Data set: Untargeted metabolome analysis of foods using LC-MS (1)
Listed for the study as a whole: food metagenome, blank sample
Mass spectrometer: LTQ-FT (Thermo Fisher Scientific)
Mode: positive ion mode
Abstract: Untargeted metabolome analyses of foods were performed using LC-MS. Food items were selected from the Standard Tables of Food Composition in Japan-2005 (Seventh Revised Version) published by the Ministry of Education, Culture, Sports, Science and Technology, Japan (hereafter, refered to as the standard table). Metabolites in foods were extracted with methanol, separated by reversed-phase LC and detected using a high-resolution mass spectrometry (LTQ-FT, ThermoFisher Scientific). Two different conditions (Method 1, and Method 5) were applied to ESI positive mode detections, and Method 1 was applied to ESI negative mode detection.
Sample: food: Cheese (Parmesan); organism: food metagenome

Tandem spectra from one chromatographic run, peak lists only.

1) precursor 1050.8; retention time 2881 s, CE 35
mz,intensity
514.5,38
566.6,17
684.5,8
727.5,11
825.4,18
837.8,39
850.5,9
866.6,40
937.3,42
987.0,41
1017.0,100
1033.9,66

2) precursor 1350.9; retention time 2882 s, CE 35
mz,intensity
944.1,8
1013.9,7
1094.9,11
1151.8,18
1238.2,26
1262.0,9
1266.6,8
1287.6,11
1295.0,18
1310.4,19
1317.5,34
1329.2,11
1332.0,100
1333.8,22

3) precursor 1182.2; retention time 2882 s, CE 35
mz,intensity
403.2,49
501.3,34
523.3,58
655.3,30
807.5,35
825.9,100
826.9,32
928.5,86
963.6,43
1029.8,36
1036.2,85
1151.9,31
1156.0,62
1163.7,40

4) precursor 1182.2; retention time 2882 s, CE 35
mz,intensity
530.7,45
809.9,32
817.1,43
825.5,100
872.6,39
928.6,78
929.8,74
1042.8,70
1110.0,65
1132.0,31
1145.2,69
1154.3,58
1155.5,38
1162.6,33

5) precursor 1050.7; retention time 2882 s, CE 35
mz,intensity
1017.9,100

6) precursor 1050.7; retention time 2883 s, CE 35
mz,intensity
997.2,79
1021.8,100

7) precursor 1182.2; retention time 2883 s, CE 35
mz,intensity
530.3,46
668.4,24
761.3,22
762.6,20
784.4,28
808.6,47
981.8,27
1020.3,100
1035.7,64
1137.8,71
1145.4,29
1156.3,25
1163.8,37
1167.0,73

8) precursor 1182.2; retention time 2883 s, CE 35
mz,intensity
497.1,40
568.0,40
593.3,73
761.7,61
762.5,71
809.1,100
928.8,86
964.6,54
1036.1,65
1052.9,44
1069.0,54
1099.9,46
1130.3,44
1158.8,42

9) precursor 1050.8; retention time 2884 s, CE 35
mz,intensity
476.3,20
564.3,46
609.9,12
638.4,60
654.3,41
693.4,38
713.7,18
772.4,27
826.2,21
934.7,12
953.1,89
961.7,67
1000.5,99
1033.1,100

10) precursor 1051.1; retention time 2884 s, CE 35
mz,intensity
1022.0,100

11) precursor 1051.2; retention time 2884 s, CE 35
mz,intensity
924.7,76
1023.3,100
1035.6,91

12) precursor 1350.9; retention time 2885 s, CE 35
mz,intensity
360.8,59
636.2,96
989.5,39
1202.4,18
1267.3,100

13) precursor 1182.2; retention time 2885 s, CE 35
mz,intensity
733.5,14
808.8,21
825.5,19
868.7,13
918.5,15
926.6,13
1038.0,16
1054.1,36
1054.9,15
1095.1,26
1110.8,22
1150.3,100
1155.5,15
1165.4,90

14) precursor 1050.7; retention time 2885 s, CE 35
mz,intensity
1913.6,8
1931.1,4
1937.7,9
1961.3,5
1970.3,25
1983.6,9
1988.0,5
1989.7,7
1992.4,6
1993.9,100
1994.9,3
1995.6,8
1998.9,11
2000.0,12

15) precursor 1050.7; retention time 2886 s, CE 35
mz,intensity
1881.5,53
1906.9,17
1926.6,17
1928.3,11
1950.7,36
1955.5,12
1960.5,24
1965.0,23
1965.9,23
1970.9,9
1986.0,100
1989.8,11
1992.3,20
1993.9,12

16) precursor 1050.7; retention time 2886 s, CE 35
mz,intensity
1924.5,36
1943.2,20
1953.7,59
1958.5,100
1964.0,16
1970.6,22
1980.3,46
1983.8,23
1984.4,30
1987.2,37
1987.8,27
1990.0,17
1994.3,23
1998.1,34

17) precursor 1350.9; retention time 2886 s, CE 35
mz,intensity
952.8,11
1014.5,11
1130.2,14
1189.1,11
1238.1,17
1238.7,25
1262.1,11
1264.5,18
1289.4,46
1310.6,31
1328.1,8
1329.0,19
1332.0,100
1333.4,32

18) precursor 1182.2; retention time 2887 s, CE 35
mz,intensity
421.0,28
530.3,44
728.6,37
810.6,32
825.6,69
826.6,35
906.7,41
1025.3,93
1040.5,87
1061.6,28
1069.9,46
1126.7,100
1156.4,34
1165.2,91

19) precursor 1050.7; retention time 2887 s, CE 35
mz,intensity
1026.5,100

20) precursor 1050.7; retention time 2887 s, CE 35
mz,intensity
1911.1,36
1946.0,14
1949.4,100
1954.3,54
1966.1,22
1966.9,34
1977.3,17
1983.7,20
1986.3,52
1989.4,29
1993.3,14
1994.8,30
1997.2,35
1997.9,13

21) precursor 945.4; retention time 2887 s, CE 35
mz,intensity
889.6,100
918.6,93

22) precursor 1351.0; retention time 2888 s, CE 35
mz,intensity
441.3,10
493.8,16
898.7,16
987.1,6
1120.1,8
1153.8,6
1216.8,6
1226.9,19
1238.3,25
1309.7,40
1315.7,41
1328.3,63
1333.3,100

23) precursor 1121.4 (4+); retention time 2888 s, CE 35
mz,intensity
1835.7,29
1877.4,45
1897.9,32
1947.0,36
1953.5,52
1970.7,42
1979.8,56
1983.6,60
1985.3,50
1988.1,47
1991.5,46
1993.8,34
1994.8,62
1998.3,100

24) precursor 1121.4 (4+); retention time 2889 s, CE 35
mz,intensity
1064.1,37
1092.4,29
1195.9,63
1248.1,100
1348.6,85
1418.5,38
1888.0,45
1952.6,67
1960.5,48
1973.8,50
1975.1,50
1976.8,41
1990.4,86
1995.6,27

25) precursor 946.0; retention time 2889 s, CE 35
mz,intensity
1788.0,18
1870.0,13
1941.2,17
1951.0,28
1959.5,17
1966.9,33
1968.9,14
1981.4,54
1987.2,25
1989.0,60
1989.8,50
1990.5,17
1993.4,100
1994.5,22

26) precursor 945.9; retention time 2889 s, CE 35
mz,intensity
908.7,21
918.3,20
921.5,100
925.2,18
927.8,73
928.9,22
930.0,18

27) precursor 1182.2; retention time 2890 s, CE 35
mz,intensity
883.7,85
978.3,70
1014.9,49
1031.0,49
1069.5,45
1103.4,100
1107.3,39
1131.7,40
1140.6,65
1144.5,40
1151.8,55
1158.1,68
1162.7,49
1165.8,57

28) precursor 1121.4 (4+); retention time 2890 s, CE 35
mz,intensity
1887.6,26
1926.0,22
1938.3,43
1939.3,69
1946.2,100
1962.0,75
1973.6,50
1980.0,36
1982.2,21
1983.2,56
1988.3,23
1989.8,31
1996.7,32
1998.2,42

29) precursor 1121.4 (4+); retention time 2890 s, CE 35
mz,intensity
1008.5,35
1064.1,24
1073.9,19
1092.4,29
1195.9,48
1248.1,78
1348.5,100
1512.1,30
1947.7,48
1962.2,34
1964.1,21
1986.9,19
1994.4,53
1997.0,61

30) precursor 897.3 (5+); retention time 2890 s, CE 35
mz,intensity
868.5,35
874.2,100
875.1,16
965.7,20
1008.8,19
1064.3,65
1111.8,31
1954.0,24
1963.0,25
1976.4,29
1977.8,63
1981.4,36
1996.2,17
1998.6,20

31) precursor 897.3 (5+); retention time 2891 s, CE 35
mz,intensity
1802.6,12
1893.3,13
1914.1,9
1923.0,9
1932.5,13
1949.1,24
1951.5,33
1963.0,11
1964.1,12
1966.0,26
1970.4,21
1983.7,11
1992.5,20
1997.3,100

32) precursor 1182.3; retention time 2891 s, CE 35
mz,intensity
338.4,45
530.3,16
756.3,38
809.9,100
905.5,34
930.1,16
953.7,55
962.6,71
1032.6,74
1072.0,35
1094.5,78
1135.5,42

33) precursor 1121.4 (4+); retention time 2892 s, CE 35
mz,intensity
1804.6,31
1936.9,32
1939.2,30
1944.6,59
1961.6,37
1967.9,41
1980.8,83
1987.1,35
1991.8,57
1994.6,58
1995.7,100
1997.0,40
1997.7,44
1998.9,31

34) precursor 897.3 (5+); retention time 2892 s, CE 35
mz,intensity
1822.9,15
1873.6,79
1898.3,17
1909.7,16
1932.3,41
1944.9,26
1959.0,20
1973.2,100
1974.8,58
1975.9,39
1980.4,17
1983.7,37
1987.7,31
1995.3,83

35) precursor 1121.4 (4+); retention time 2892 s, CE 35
mz,intensity
1008.5,34
1064.2,38
1092.5,35
1196.0,76
1248.1,99
1348.4,83
1418.7,27
1512.2,29
1985.7,25
1991.0,31
1993.7,100
1996.1,44
1997.0,31
1998.9,24

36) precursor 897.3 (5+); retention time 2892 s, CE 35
mz,intensity
831.0,19
868.5,31
874.3,100
965.6,17
1008.6,36
1011.5,19
1064.2,35
1092.6,18
1908.9,43
1921.8,19
1926.2,18
1950.2,17
1954.8,42
1977.2,19

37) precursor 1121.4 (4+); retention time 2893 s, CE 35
mz,intensity
1760.6,46
1898.1,33
1927.8,19
1932.0,46
1937.2,31
1952.2,21
1969.2,25
1972.5,100
1974.8,46
1976.1,88
1982.5,21
1983.4,17
1984.0,18
1990.5,91

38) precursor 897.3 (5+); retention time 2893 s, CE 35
mz,intensity
1918.2,19
1928.1,20
1951.5,17
1957.4,27
1962.6,25
1973.0,31
1980.8,16
1981.6,18
1989.2,16
1991.9,100
1994.0,23
1997.6,13
1998.3,31
1999.2,30

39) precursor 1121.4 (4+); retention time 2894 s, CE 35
mz,intensity
1008.6,37
1064.1,21
1073.8,20
1092.5,29
1151.7,19
1196.0,61
1248.2,87
1348.5,100
1418.7,25
1512.1,24
1968.5,30
1975.1,20
1975.7,17
1989.7,30

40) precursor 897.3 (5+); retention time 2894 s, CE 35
mz,intensity
868.5,44
874.2,96
922.9,21
1008.5,25
1064.2,52
1111.7,22
1964.7,25
1980.7,100
1982.2,19
1983.0,35
1984.0,43
1986.3,67
1993.0,22
1997.9,23

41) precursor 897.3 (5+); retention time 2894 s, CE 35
mz,intensity
1857.4,45
1873.4,26
1943.5,30
1944.2,24
1946.0,54
1960.3,29
1961.9,26
1962.8,26
1967.2,26
1970.6,100
1990.5,56
1991.7,23
1997.9,27
1998.7,21

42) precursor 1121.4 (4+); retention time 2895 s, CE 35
mz,intensity
1935.8,68
1938.0,17
1959.1,100
1979.1,11
1981.0,78
1983.7,18
1986.1,13
1989.9,15
1991.2,26
1992.2,16
1994.5,15
1996.9,100
1998.2,86
1999.3,11

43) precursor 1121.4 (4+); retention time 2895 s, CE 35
mz,intensity
898.7,18
1008.4,39
1064.2,25
1073.9,18
1092.5,38
1151.9,18
1196.0,55
1248.2,94
1267.3,15
1348.5,100
1418.7,21
1512.2,30
1969.7,36
1991.4,57

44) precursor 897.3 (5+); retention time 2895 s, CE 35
mz,intensity
1911.8,6
1929.8,7
1935.6,7
1940.0,10
1946.1,9
1947.5,9
1962.3,10
1966.0,7
1971.5,12
1975.6,8
1986.1,25
1994.4,100
1995.0,27
1998.2,15

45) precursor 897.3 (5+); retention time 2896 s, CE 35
mz,intensity
830.8,13
851.3,12
868.4,29
869.1,15
874.2,100
941.3,13
1008.6,22
1011.7,24
1064.3,51
1092.6,17
1111.7,24
1130.6,14
1248.3,16
1952.9,18

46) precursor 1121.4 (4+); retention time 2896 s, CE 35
mz,intensity
898.7,12
1008.9,36
1064.2,31
1074.1,30
1092.6,37
1094.6,11
1151.8,19
1196.2,64
1248.3,100
1348.7,98
1418.8,26
1512.2,23
1945.3,14
1968.7,38

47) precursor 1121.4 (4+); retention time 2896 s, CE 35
mz,intensity
1884.2,25
1934.7,55
1952.4,100
1960.0,28
1961.6,23
1962.4,88
1965.6,32
1973.0,43
1974.4,25
1977.9,35
1985.8,31
1989.4,31
1991.8,23
1997.4,37

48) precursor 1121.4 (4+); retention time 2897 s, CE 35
mz,intensity
1008.6,40
1064.1,38
1074.0,16
1092.4,29
1151.7,13
1196.0,52
1248.1,100
1348.6,73
1418.5,29
1512.2,23
1610.3,15
1907.0,14
1916.6,13
1988.1,14

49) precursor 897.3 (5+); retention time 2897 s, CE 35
mz,intensity
868.2,12
868.8,14
874.2,100
965.5,11
1008.5,20
1011.6,17
1064.2,44
1073.9,10
1092.4,17
1111.5,14
1130.4,11
1248.1,13
1976.2,13
1996.0,15

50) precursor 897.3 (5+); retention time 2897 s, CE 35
mz,intensity
1893.0,13
1909.7,16
1921.2,10
1940.7,9
1952.8,31
1955.1,100
1962.0,14
1964.2,60
1972.1,32
1975.1,10
1978.4,10
1989.9,9
1995.3,12
1999.8,23

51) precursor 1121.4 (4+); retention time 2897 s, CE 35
mz,intensity
1008.8,45
1064.3,36
1074.2,16
1092.6,37
1094.8,12
1151.8,19
1152.7,12
1196.3,50
1248.3,100
1267.3,18
1348.8,95
1418.7,30
1512.2,20
1983.0,12

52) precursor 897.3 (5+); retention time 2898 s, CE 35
mz,intensity
831.0,8
868.5,28
874.2,100
922.8,8
965.5,15
1008.5,13
1011.6,14
1064.1,37
1074.0,8
1092.6,16
1111.6,10
1130.4,15
1248.2,10
1995.4,8

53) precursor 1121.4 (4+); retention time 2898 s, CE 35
mz,intensity
898.7,14
1008.7,43
1064.4,26
1074.2,27
1092.6,35
1151.8,17
1196.2,68
1248.2,89
1248.9,14
1267.2,18
1348.8,100
1418.8,30
1512.2,18
1512.9,12

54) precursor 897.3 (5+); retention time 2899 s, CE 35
mz,intensity
830.7,11
868.6,41
874.3,100
923.1,15
965.5,12
1008.6,29
1011.8,12
1064.3,40
1074.0,10
1092.6,21
1111.6,19
1130.9,26
1975.0,19
1982.5,11

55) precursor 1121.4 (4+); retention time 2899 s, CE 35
mz,intensity
1930.4,24
1936.3,31
1958.4,33
1962.3,19
1977.5,26
1980.4,19
1981.7,100
1983.8,93
1985.4,16
1988.5,43
1990.6,17
1992.5,17
1993.6,23
1999.3,39

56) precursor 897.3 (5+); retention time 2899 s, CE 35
mz,intensity
828.7,31
1891.1,69
1896.9,25
1902.7,30
1927.3,73
1965.9,37
1969.3,62
1970.4,26
1974.6,54
1976.5,37
1984.9,88
1987.2,39
1988.9,100
1999.0,42

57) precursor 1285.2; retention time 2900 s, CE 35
mz,intensity
603.1,24
714.1,55
757.3,18
1005.8,42
1068.8,46
1071.0,26
1112.6,20
1201.0,61
1203.4,18
1227.2,72
1229.6,100
1259.3,40
1262.7,18
1269.8,21

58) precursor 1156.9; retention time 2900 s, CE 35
mz,intensity
921.8,30
974.1,37
983.4,50
1021.7,26
1026.8,29
1069.6,40
1074.9,37
1078.3,54
1107.8,28
1120.2,44
1121.6,100
1132.8,89
1137.8,45
1138.8,29

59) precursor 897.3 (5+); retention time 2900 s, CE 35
mz,intensity
830.7,14
868.6,33
874.2,100
922.9,16
965.4,11
1008.5,26
1011.6,14
1064.2,36
1092.4,12
1111.9,18
1130.7,21
1952.7,13
1973.8,21
1991.3,41

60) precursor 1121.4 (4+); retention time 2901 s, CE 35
mz,intensity
1103.7,17
1865.4,37
1924.8,36
1931.1,63
1941.2,39
1964.8,31
1966.6,31
1968.3,78
1977.6,31
1978.5,24
1984.8,23
1996.0,46
1997.2,100
1998.5,47

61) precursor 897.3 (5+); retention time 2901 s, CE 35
mz,intensity
828.6,15
1032.6,21
1910.5,14
1934.6,15
1937.6,100
1957.8,34
1974.6,26
1979.6,17
1980.7,15
1984.3,14
1986.0,15
1989.2,20
1993.5,19
1996.6,20

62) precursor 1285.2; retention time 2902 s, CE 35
mz,intensity
872.8,24
922.6,23
989.9,26
1023.9,37
1146.7,24
1151.8,25
1152.8,53
1207.4,24
1251.0,38
1256.7,100
1257.7,42
1258.9,64
1261.4,82
1265.0,33

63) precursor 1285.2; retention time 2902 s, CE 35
mz,intensity
984.2,11
1094.6,13
1200.5,12
1208.4,16
1209.6,13
1221.3,14
1229.6,18
1238.3,12
1256.6,100
1258.1,26
1258.8,27
1261.4,13
1262.8,33
1268.3,16

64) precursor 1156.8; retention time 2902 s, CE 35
mz,intensity
441.4,26
554.3,31
582.5,28
672.4,27
685.8,30
725.5,25
873.2,33
929.1,36
958.9,43
1016.0,35
1037.5,35
1064.0,100
1109.3,78
1131.6,59

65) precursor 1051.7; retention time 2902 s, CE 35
mz,intensity
395.2,26
548.5,20
573.4,21
714.6,23
824.7,30
856.8,41
883.3,22
898.5,21
939.7,20
981.9,100
997.5,97
1000.8,23
1002.4,23
1025.5,68

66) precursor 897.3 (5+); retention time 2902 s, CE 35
mz,intensity
831.2,9
851.7,9
868.6,34
874.3,100
923.0,11
1008.6,21
1011.6,12
1064.3,43
1092.6,17
1111.7,17
1130.6,15
1196.2,9
1248.2,9
1994.3,13

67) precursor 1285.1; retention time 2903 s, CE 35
mz,intensity
959.5,34
1061.1,30
1151.8,35
1200.7,40
1201.8,33
1214.1,43
1229.8,30
1231.5,37
1253.1,30
1254.4,52
1256.5,100
1258.0,40
1259.3,72
1261.3,65

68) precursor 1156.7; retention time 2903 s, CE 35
mz,intensity
525.4,41
784.5,45
933.9,48
1024.7,55
1056.0,47
1056.7,59
1085.7,51
1098.8,46
1110.4,100
1122.4,92
1133.4,82
1134.0,59
1138.1,72
1139.8,45

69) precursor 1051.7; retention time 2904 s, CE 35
mz,intensity
548.4,77
637.5,25
677.6,27
705.8,51
747.0,23
840.9,27
939.5,31
991.8,28
1006.7,29
1023.8,24
1033.2,31
1034.6,23
1035.9,100
1036.9,30

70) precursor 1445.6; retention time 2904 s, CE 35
mz,intensity
1231.3,34
1238.6,52
1239.5,30
1270.6,24
1289.0,100
1292.6,25
1308.6,51
1336.2,25
1407.0,45
1415.8,77
1417.7,33
1420.4,49
1426.5,53
1427.5,26

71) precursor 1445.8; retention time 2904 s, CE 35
mz,intensity
1162.8,27
1179.2,32
1235.8,43
1238.7,43
1288.9,49
1304.3,27
1393.5,32
1397.3,50
1400.3,25
1405.8,39
1407.0,33
1415.4,74
1416.2,40
1427.3,100

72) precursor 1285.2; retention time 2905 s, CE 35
mz,intensity
1151.8,15
1200.6,26
1201.6,30
1234.7,29
1236.6,14
1245.0,38
1248.5,32
1256.6,49
1257.9,18
1258.8,43
1260.5,17
1261.3,100
1265.3,22
1268.6,18

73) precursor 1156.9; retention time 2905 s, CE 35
mz,intensity
1035.6,32
1079.5,25
1106.4,40
1114.0,28
1119.5,40
1121.3,63
1122.9,30
1126.7,43
1127.4,40
1131.1,47
1132.3,100
1133.4,52
1135.0,30
1137.4,62

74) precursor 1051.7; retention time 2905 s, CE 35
mz,intensity
386.5,35
387.3,48
448.9,100
461.5,36
569.4,79
774.7,47
833.4,50
886.4,46
898.9,92
1007.7,32
1008.7,60
1033.6,34
1034.9,49
1035.8,36

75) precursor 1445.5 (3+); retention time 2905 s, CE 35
mz,intensity
1651.3,23
1907.0,25
1912.5,31
1923.6,22
1966.0,100
1973.6,24
1977.3,25
1980.8,43
1985.4,39
1988.0,21
1992.9,28
1995.3,49
1998.2,75
1998.9,61

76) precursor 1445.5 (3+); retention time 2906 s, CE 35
mz,intensity
1892.6,34
1902.0,42
1906.8,38
1935.4,94
1937.4,40
1938.0,33
1944.3,73
1954.3,44
1955.8,72
1956.7,41
1970.7,38
1972.1,80
1987.3,91
1988.4,100

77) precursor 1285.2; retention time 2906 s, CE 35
mz,intensity
1153.0,28
1174.4,38
1200.6,23
1202.7,32
1231.1,51
1233.4,26
1254.5,23
1255.7,39
1256.6,42
1258.9,25
1260.4,35
1261.4,100
1266.1,43
1269.3,24

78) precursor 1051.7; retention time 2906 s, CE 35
mz,intensity
276.1,11
587.4,52
597.3,18
607.3,27
855.5,21
858.4,11
891.6,9
904.3,57
905.7,16
909.9,35
968.8,32
988.3,66
1009.4,100
1034.7,31

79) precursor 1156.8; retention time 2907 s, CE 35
mz,intensity
960.0,55
1052.9,42
1061.0,25
1092.3,44
1096.4,65
1102.6,31
1106.6,34
1114.4,36
1121.5,30
1122.3,29
1124.7,71
1130.8,43
1131.8,30
1132.7,100

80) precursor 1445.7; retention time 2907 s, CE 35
mz,intensity
1238.5,71
1288.2,41
1289.0,73
1333.1,34
1395.2,35
1406.4,48
1407.5,91
1415.5,53
1416.7,50
1421.7,47
1422.5,40
1425.8,100
1426.7,62
1427.8,43

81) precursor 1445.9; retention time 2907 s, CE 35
mz,intensity
993.7,14
1219.8,24
1239.9,34
1275.2,41
1288.8,41
1299.9,18
1309.0,45
1389.7,14
1394.0,14
1406.2,21
1408.7,44
1415.1,100
1423.4,54
1428.0,13

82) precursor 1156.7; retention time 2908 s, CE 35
mz,intensity
881.7,23
1034.8,19
1057.9,23
1073.7,19
1090.9,25
1094.8,21
1111.1,47
1121.1,100
1123.6,23
1129.3,55
1131.9,20
1132.6,30
1133.7,23
1134.6,18

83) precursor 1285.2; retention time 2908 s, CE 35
mz,intensity
1086.8,35
1095.4,40
1151.9,46
1161.8,37
1201.7,35
1219.0,35
1227.5,33
1234.0,35
1245.3,43
1256.6,73
1258.2,37
1259.2,100
1261.3,41
1269.1,62

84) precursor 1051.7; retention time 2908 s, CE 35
mz,intensity
324.5,30
413.3,28
498.4,31
575.5,26
601.9,38
683.6,36
746.5,35
755.8,35
847.8,64
886.7,39
903.5,27
985.5,28
1014.2,100
1033.8,48

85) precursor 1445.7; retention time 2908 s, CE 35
mz,intensity
1231.9,61
1284.1,71
1289.6,81
1304.3,43
1309.1,42
1343.2,44
1346.7,70
1369.1,91
1383.4,53
1386.3,41
1397.6,43
1419.6,100
1423.0,42
1425.3,43

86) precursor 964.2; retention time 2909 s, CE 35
mz,intensity
742.3,25
797.9,37
827.8,73
883.2,27
895.7,31
905.2,41
917.3,42
919.3,100
925.3,73
929.7,26
936.3,22
943.7,38
945.7,61
948.8,21

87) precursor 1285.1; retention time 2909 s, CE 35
mz,intensity
1095.6,15
1151.9,15
1200.4,15
1201.8,18
1238.7,18
1242.4,18
1256.6,100
1257.3,13
1258.0,14
1258.8,45
1259.9,23
1261.1,34
1261.9,33
1263.0,34

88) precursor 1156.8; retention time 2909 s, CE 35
mz,intensity
899.8,27
976.5,28
1070.9,26
1096.0,43
1109.2,33
1120.3,35
1121.7,37
1126.8,47
1132.2,88
1133.3,100
1136.2,45
1137.5,54
1139.6,24
1140.5,35

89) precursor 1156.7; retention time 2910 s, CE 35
mz,intensity
971.1,30
1078.8,32
1106.8,28
1111.6,27
1118.2,39
1121.9,29
1129.1,51
1131.2,95
1132.6,100
1137.3,79
1138.5,57
1139.5,34
1140.2,31
1141.2,29

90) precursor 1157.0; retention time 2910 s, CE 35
mz,intensity
1034.8,27
1111.8,35
1112.7,27
1117.0,30
1119.4,62
1121.4,51
1124.6,38
1127.8,27
1129.1,46
1131.4,100
1134.1,27
1135.2,40
1139.0,27
1140.3,28

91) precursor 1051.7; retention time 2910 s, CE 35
mz,intensity
555.5,31
595.0,35
741.3,14
855.4,40
869.6,28
886.9,29
892.1,18
988.5,29
995.7,65
1009.3,100
1022.7,25
1023.5,22
1034.0,46
1034.9,49
